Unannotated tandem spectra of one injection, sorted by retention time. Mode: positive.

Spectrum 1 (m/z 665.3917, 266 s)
mass: 199.1332 239.1639 277.2209 339.2561 566.8217 586.3485 662.3790 662.8786 663.3920 665.3921
Relative: 8 8 9 7 8 6 35 21 24 100

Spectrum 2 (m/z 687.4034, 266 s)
mass: 89.0598 121.0771 199.1329 339.2519 481.2613 684.3307 684.3937 684.9066 685.3972 687.4029
Relative: 8 6 19 9 8 8 32 17 16 100

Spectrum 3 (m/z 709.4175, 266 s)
mass: 133.0859 199.1332 239.1625 610.8500 630.3738 680.4169 706.4055 706.9240 707.4185 709.4167
Relative: 14 6 8 5 6 6 27 20 25 100

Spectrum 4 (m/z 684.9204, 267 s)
mass: 179.1413 199.1333 215.1257 349.1740 405.2183 585.8585 634.9645 682.3524 683.3295 683.3668
Relative: 39 60 61 45 45 48 40 66 100 74

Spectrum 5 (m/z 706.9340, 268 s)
mass: 89.0608 133.0861 199.1333 239.1646 289.1609 687.3782 703.3729 704.3745 705.3660 705.4337
Relative: 78 92 100 66 67 83 68 81 70 97

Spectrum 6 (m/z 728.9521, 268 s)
mass: 109.0653 133.0879 199.1335 215.1297 239.1664 295.1708 321.2404 702.9096 726.3987 727.4064
Relative: 46 85 80 69 57 43 55 46 74 100

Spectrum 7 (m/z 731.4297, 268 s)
mass: 89.0584 133.0867 199.1357 215.1257 728.4242 728.9345 729.3721 729.4122 729.4487 731.4311
Relative: 13 13 10 10 25 13 18 25 31 100

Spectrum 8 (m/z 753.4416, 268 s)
mass: 215.0865 321.1529 347.2166 437.2521 674.8980 750.4366 750.9666 751.4281 751.4945 753.4383
Relative: 13 12 13 18 12 44 31 25 18 100

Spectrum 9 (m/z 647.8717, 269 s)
mass: 133.0871 199.1367 201.1124 215.1282 245.1449 279.0989 375.2044 645.3397 645.8206 646.3369
Relative: 49 43 50 79 39 40 39 100 39 52

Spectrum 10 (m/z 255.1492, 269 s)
mass: 117.0714 134.0612 148.0742 149.0789 208.0755 221.1551 223.1200 240.1282 241.1234 255.1486
Relative: 12 17 12 9 7 10 8 10 7 100

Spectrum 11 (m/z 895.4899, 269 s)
mass: 137.0617 171.0820 493.2729 697.6807 891.4745 891.5320 892.5177 893.4746 893.5285 895.4872
Relative: 4 3 4 3 6 5 3 7 4 100

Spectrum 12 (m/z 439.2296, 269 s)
mass: 107.0843 147.0761 179.1043 294.1192 312.1257 423.1241 436.2750 437.2069 437.2512 439.2307
Relative: 6 5 5 16 8 5 16 8 16 100

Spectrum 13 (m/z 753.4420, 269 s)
mass: 133.0869 199.1359 545.2856 711.3187 724.4695 750.4385 750.9324 751.3990 751.4516 753.4462
Relative: 24 20 14 17 15 30 33 29 38 100

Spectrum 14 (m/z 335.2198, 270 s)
mass: 81.0681 135.1164 151.0414 177.1396 262.0018 311.1993 314.2162 315.1542 333.2455 335.2190
Relative: 6 8 7 7 7 8 6 6 10 100

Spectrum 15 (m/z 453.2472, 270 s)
mass: 209.1161 227.1191 291.1582 351.2252 353.0630 437.2326 450.2535 450.7180 451.2723 453.2469
Relative: 10 9 12 18 10 13 10 12 67 100

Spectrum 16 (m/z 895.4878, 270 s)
mass: 215.1287 355.1233 393.1781 525.3089 891.5397 892.5381 893.4266 893.4847 893.5439 895.4855
Relative: 8 6 5 4 9 9 6 7 7 100

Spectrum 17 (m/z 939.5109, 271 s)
mass: 179.1154 215.1311 216.1182 271.1582 935.4919 935.5554 936.4964 936.5732 937.5298 939.5146
Relative: 3 5 3 3 5 6 6 5 4 100

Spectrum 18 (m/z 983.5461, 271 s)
mass: 89.0589 215.1259 232.1076 259.1506 509.2591 577.3774 979.5756 980.5407 981.5919 983.5423
Relative: 4 5 3 3 3 3 13 6 10 100

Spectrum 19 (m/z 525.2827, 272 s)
mass: 83.0503 125.0956 133.0886 215.1277 522.2725 522.3635 522.7684 523.2955 523.3331 525.2806
Relative: 21 33 26 63 33 41 44 77 50 100

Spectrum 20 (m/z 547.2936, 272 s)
mass: 133.0855 189.1100 215.1285 259.1541 335.1839 527.2908 544.2868 544.7847 545.3212 547.2897
Relative: 14 14 41 12 11 10 36 20 19 100

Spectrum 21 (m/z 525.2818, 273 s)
mass: 125.0950 133.0865 189.1109 215.1288 259.1537 303.1805 522.2578 523.2910 523.3300 525.2779
Relative: 19 25 21 87 18 16 13 35 20 100

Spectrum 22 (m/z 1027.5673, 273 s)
mass: 215.1298 260.1495 303.1104 517.3032 645.3176 1023.5535 1023.6023 1025.5225 1025.6025 1027.5635
Relative: 6 3 4 4 3 5 5 4 5 100

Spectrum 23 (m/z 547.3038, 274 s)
mass: 121.0759 133.0876 199.1357 215.1285 259.1563 303.1781 442.2462 518.8015 545.2895 545.3542
Relative: 23 38 23 100 26 26 21 22 44 27

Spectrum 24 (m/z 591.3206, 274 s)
mass: 125.0956 133.0846 189.1141 215.1287 259.1625 571.3258 588.3088 588.8235 589.3387 591.3180
Relative: 4 10 10 28 6 8 24 12 23 100

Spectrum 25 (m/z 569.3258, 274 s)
mass: 133.0859 199.1306 215.1258 303.1839 549.3116 551.3241 566.2974 566.7889 567.2807 567.3255
Relative: 22 22 100 39 22 22 48 26 34 27

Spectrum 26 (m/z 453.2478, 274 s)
mass: 127.0783 165.0883 230.1241 237.1503 249.1513 307.2068 451.1734 451.2327 451.2680 453.2438
Relative: 6 5 5 7 5 5 6 19 26 100

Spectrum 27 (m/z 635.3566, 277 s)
mass: 89.0605 121.0745 125.0961 133.0878 197.1185 215.1270 227.1290 632.3470 632.8416 633.3755
Relative: 21 13 15 27 16 100 16 34 23 47

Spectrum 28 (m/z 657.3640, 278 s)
mass: 89.0602 215.1271 216.1305 303.1916 453.1806 654.3513 654.8580 655.2902 655.3737 657.3557
Relative: 14 64 8 8 9 22 23 12 39 100

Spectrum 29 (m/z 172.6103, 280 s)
mass: 96.0631 135.0576 145.1011 149.9366 154.1190 155.1108 157.0842 165.0983 166.1040
Relative: 5 6 5 4 5 10 14 100 7

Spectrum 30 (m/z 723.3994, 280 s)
mass: 184.0762 215.1249 216.1297 304.1854 720.4139 720.8868 720.9359 721.4161 721.4694 723.3936
Relative: 23 68 16 18 42 28 33 50 21 100

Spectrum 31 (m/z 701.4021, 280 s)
mass: 89.0587 121.1020 171.1369 215.1286 259.1538 303.1798 347.2204 698.3929 698.8738 699.4014
Relative: 24 18 20 100 26 21 18 32 28 77

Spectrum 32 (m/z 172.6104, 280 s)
mass: 81.0708 137.0599 148.0653 150.0017 154.0912 157.0846 158.1091 165.0978
Relative: 5 4 7 6 5 15 4 100

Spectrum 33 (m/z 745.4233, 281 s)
mass: 171.1368 215.1295 428.2494 512.7809 689.3862 741.3910 742.3986 742.9238 743.4114 743.9008
Relative: 31 52 18 21 18 28 53 26 100 17

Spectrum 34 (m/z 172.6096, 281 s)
mass: 85.0633 107.0722 109.0656 133.0846 136.0602 157.0822 162.0566 165.0394 165.0989 166.0756
Relative: 12 14 12 12 20 26 8 9 100 14

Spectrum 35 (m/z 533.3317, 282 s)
mass: 171.1065 184.0727 345.2281 355.2097 359.2456 373.2209 497.3159 515.3162 531.2917 531.3383
Relative: 30 49 37 35 37 100 29 55 84 38

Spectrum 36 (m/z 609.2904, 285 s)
mass: 133.0843 227.1325 263.0756 421.1865 443.1616 605.3519 606.3431 607.3174 607.3909 609.2881
Relative: 18 10 10 9 10 11 20 21 9 100

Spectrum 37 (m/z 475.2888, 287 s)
mass: 133.0883 145.1072 151.1109 171.1369 313.1361 315.1608 372.2425 473.2481 473.2837 475.2866
Relative: 4 5 4 7 6 7 5 10 14 100

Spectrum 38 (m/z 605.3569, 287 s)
mass: 170.1169 187.1322 189.1167 227.1253 387.2395 445.2416 587.3381 602.3397 603.3431 603.3859
Relative: 25 25 21 44 30 35 37 31 77 100

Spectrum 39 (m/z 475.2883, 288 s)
mass: 125.0650 133.1003 147.1147 227.0787 267.1560 323.2608 431.2743 472.2633 473.2831 475.2838
Relative: 7 9 8 6 8 7 8 15 16 100

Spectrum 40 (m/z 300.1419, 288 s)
mass: 125.0949 153.0206 227.0587 240.1144 245.0712 245.1061 249.0708 257.0864 263.0800 283.1936
Relative: 92 100 71 76 70 56 68 56 75 52

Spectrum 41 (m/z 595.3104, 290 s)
mass: 171.1407 177.1124 409.2171 435.1956 591.8436 592.3165 592.3625 593.3258 593.3734 595.3124
Relative: 9 7 9 8 7 7 11 20 8 100

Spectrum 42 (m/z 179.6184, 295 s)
mass: 82.0762 119.0698 122.0617 150.0822 151.0636 156.0860 163.0904 164.0903 172.1054 173.1112
Relative: 6 5 4 4 4 4 3 10 100 4

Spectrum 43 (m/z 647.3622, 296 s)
mass: 189.1188 215.1315 227.1281 401.2180 415.2256 629.3551 644.3606 645.3622 645.4152 647.3674
Relative: 24 24 36 25 24 25 27 42 100 34

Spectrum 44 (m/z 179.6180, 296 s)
mass: 121.0658 125.0686 129.8704 149.0718 156.0777 157.0796 164.0876 172.1060 173.1058 178.0932
Relative: 4 4 5 5 8 4 11 100 7 5

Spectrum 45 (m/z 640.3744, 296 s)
mass: 133.0964 215.1308 227.1315 323.2546 451.1664 637.3495 637.3724 638.3202 638.3972 640.3726
Relative: 17 32 21 21 23 42 39 28 19 100

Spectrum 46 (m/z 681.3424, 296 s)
mass: 177.1107 215.1268 323.2596 677.8948 678.3788 678.4306 678.8920 679.3328 679.3936 681.3453
Relative: 18 24 22 25 33 27 32 38 53 100

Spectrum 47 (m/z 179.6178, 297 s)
mass: 134.0591 149.0755 150.0764 156.0781 163.1618 164.0908 166.0648 168.0776 170.9188 172.1066
Relative: 2 5 3 3 3 9 3 2 6 100

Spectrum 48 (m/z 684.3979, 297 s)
mass: 135.1158 169.1240 199.1360 215.1275 323.2631 663.3888 681.3466 682.3520 682.4157 684.3970
Relative: 12 14 17 27 13 12 100 54 14 84

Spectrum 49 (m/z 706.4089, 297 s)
mass: 184.0730 215.1326 657.3300 661.3610 703.4235 703.8945 704.4017 704.4302 704.9071 706.4086
Relative: 17 14 9 9 52 9 28 27 10 100

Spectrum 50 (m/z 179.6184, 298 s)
mass: 120.0730 149.0710 151.1037 155.0747 164.0913 172.1056
Relative: 4 5 4 4 11 100

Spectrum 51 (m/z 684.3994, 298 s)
mass: 89.0593 125.0990 199.1312 215.1263 228.1331 681.3547 681.9058 682.3610 682.4234 684.3981
Relative: 11 9 12 16 9 33 9 24 17 100

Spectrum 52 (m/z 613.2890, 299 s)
mass: 125.0970 189.1157 215.1287 245.0696 383.2215 425.1851 597.3259 610.3419 611.3310 613.2925
Relative: 14 15 13 27 11 35 11 25 64 100

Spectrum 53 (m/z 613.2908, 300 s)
mass: 171.1024 177.1127 199.0667 227.1293 285.1030 425.1889 427.2200 610.3561 611.3361 613.2906
Relative: 26 19 20 38 16 43 19 37 79 100

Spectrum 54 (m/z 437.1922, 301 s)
mass: 127.0739 161.0968 219.0945 220.1447 227.1662 261.1259 303.0712 308.0769 435.2654 437.1971
Relative: 10 8 6 6 7 6 8 6 22 100

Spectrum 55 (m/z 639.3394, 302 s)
mass: 133.0828 197.1219 215.1276 263.0876 321.2473 333.1970 636.3148 636.3808 637.3167 639.3387
Relative: 17 14 13 14 14 14 27 23 50 100

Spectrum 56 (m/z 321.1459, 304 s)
mass: 107.0845 125.0893 171.0345 189.1097 227.0580 245.0706 263.0789 312.1388 319.1797 321.1466
Relative: 11 12 16 13 30 38 100 26 19 20

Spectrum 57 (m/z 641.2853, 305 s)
mass: 227.0590 227.1288 245.0689 263.0829 301.0936 453.1754 471.1942 638.3914 639.3453 641.2854
Relative: 15 35 40 35 17 32 18 18 50 100

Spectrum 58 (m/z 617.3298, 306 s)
mass: 89.0622 227.1268 245.9361 331.9555 397.2225 475.9921 477.9908 540.0081 615.3710 617.3304
Relative: 24 20 25 20 20 42 19 40 28 100

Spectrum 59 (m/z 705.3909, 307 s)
mass: 89.0661 125.0969 133.0854 179.1044 215.1252 702.3795 702.4279 703.3315 703.4079 705.3835
Relative: 15 10 8 8 17 12 14 8 22 100

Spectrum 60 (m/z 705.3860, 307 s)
mass: 133.0863 171.1053 215.1272 369.2281 701.3745 701.4064 701.9175 702.4170 703.3973 705.3853
Relative: 8 6 13 5 5 6 11 11 21 100
